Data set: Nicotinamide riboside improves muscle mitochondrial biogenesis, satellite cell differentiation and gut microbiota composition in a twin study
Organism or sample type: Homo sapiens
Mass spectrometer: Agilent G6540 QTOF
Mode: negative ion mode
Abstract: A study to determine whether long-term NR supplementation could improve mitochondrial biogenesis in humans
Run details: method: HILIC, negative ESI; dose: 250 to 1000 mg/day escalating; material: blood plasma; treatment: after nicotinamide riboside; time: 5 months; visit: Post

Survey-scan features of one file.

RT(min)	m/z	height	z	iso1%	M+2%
3.47	699.006	8.1e2	-	-	-
3.47	811.015	8.0e2	-	-	-
3.47	717.000	8.0e2	-	-	-
3.48	502.997	1.0e3	-	-	-
3.48	438.996	1.0e3	-	-	-
3.48	544.992	9.9e2	-	-	-
3.48	592.996	9.1e2	-	-	-
3.48	364.993	8.7e2	-	-	-
3.48	596.996	7.9e2	-	-	-
3.48	286.992	7.7e2	-	-	-
3.49	629.000	9.9e2	-	-	-
3.49	274.996	9.8e2	-	-	-
3.49	442.994	9.4e2	-	-	-
3.49	413.001	9.0e2	-	-	-
3.49	574.998	8.4e2	-	-	-
3.49	543.000	8.1e2	-	-	-
3.49	873.011	7.7e2	-	-	-
3.51	639.007	9.8e2	-	-	-
3.51	426.992	9.5e2	-	-	-
3.51	715.007	9.0e2	-	-	-
3.51	474.994	8.5e2	-	-	-
3.51	322.992	8.4e2	-	-	-
3.51	476.998	8.2e2	-	-	-
3.51	789.006	8.1e2	-	-	-
3.51	292.986	7.8e2	-	-	-
3.52	572.999	1.2e3	-	-	-
3.52	683.001	1.1e3	-	-	-
3.52	617.000	1.0e3	-	-	-
3.53	348.992	1.2e3	-	-	-
3.53	550.998	9.9e2	-	-	-
3.53	587.009	9.6e2	-	-	-
3.53	332.997	9.6e2	-	-	-
3.53	412.991	9.4e2	-	-	-
3.53	320.995	9.0e2	-	-	-
3.53	396.995	8.7e2	-	-	-
3.53	751.002	8.2e2	-	-	-
3.53	719.004	8.0e2	-	-	-
3.54	422.995	1.2e3	-	-	-
3.54	472.996	1.0e3	-	-	-
3.54	677.001	1.0e3	-	-	-
3.54	230.989	9.7e2	-	-	-
3.55	540.999	1.0e3	-	-	-
3.55	386.994	1.0e3	-	-	-
3.56	342.992	1.0e3	-	-	-
3.56	522.998	1.0e3	-	-	-
3.56	613.002	1.0e3	-	-	-
3.56	608.997	9.8e2	-	-	-
3.56	529.001	9.7e2	-	-	-
3.56	564.999	8.7e2	-	-	-
3.57	557.002	9.3e2	-	-	-
3.57	641.004	7.9e2	-	-	-
3.57	236.982	7.8e2	-	-	-
3.58	547.000	1.1e3	-	-	-
3.58	545.000	1.0e3	-	-	-
3.58	400.997	9.9e2	-	-	-
3.58	282.996	8.8e2	-	-	-
3.58	714.993	7.9e2	-	-	-
3.59	440.998	1.2e3	-	-	-
3.59	319.000	1.0e3	-	-	-
3.59	610.998	1.0e3	-	-	-
3.59	670.998	9.4e2	-	-	-
3.59	614.998	8.4e2	-	-	-
3.59	695.001	7.9e2	-	-	-
3.60	418.991	9.8e2	-	-	-
3.60	124.991	9.4e2	-	-	-
3.60	881.020	8.2e2	-	-	-
3.60	773.004	7.8e2	-	-	-
3.61	612.999	9.5e2	-	-	-
3.61	646.994	9.3e2	-	-	-
3.61	508.989	8.5e2	-	-	-
3.61	534.991	8.2e2	-	-	-
3.61	594.998	7.7e2	-	-	-
3.62	516.997	1.1e3	-	-	-
3.62	566.998	1.1e3	-	-	-
3.62	650.998	9.2e2	-	-	-
3.62	421.000	9.1e2	-	-	-
3.62	278.991	8.7e2	-	-	-
3.62	548.995	8.7e2	-	-	-
3.62	394.987	7.9e2	-	-	-
3.63	636.998	9.2e2	-	-	-
3.63	631.006	8.4e2	-	-	-
3.64	186.104	1.1e3	-	-	-
3.64	584.997	9.2e2	-	-	-
3.64	620.993	9.0e2	-	-	-
3.64	632.999	8.9e2	-	-	-
3.64	642.995	8.2e2	-	-	-
3.64	779.009	8.1e2	-	-	-
3.65	399.006	1.1e3	-	-	-
3.65	328.987	8.7e2	-	-	-
3.65	791.002	8.0e2	-	-	-
3.66	368.992	1.2e3	-	-	-
3.66	356.993	1.1e3	-	-	-
3.66	564.997	9.8e2	-	-	-
3.66	341.000	9.6e2	-	-	-
3.66	655.005	8.8e2	-	-	-
3.66	794.997	8.2e2	-	-	-
3.67	500.992	1.1e3	-	-	-
3.67	360.995	9.9e2	-	-	-
3.67	598.995	9.7e2	-	-	-
3.67	771.000	9.1e2	-	-	-
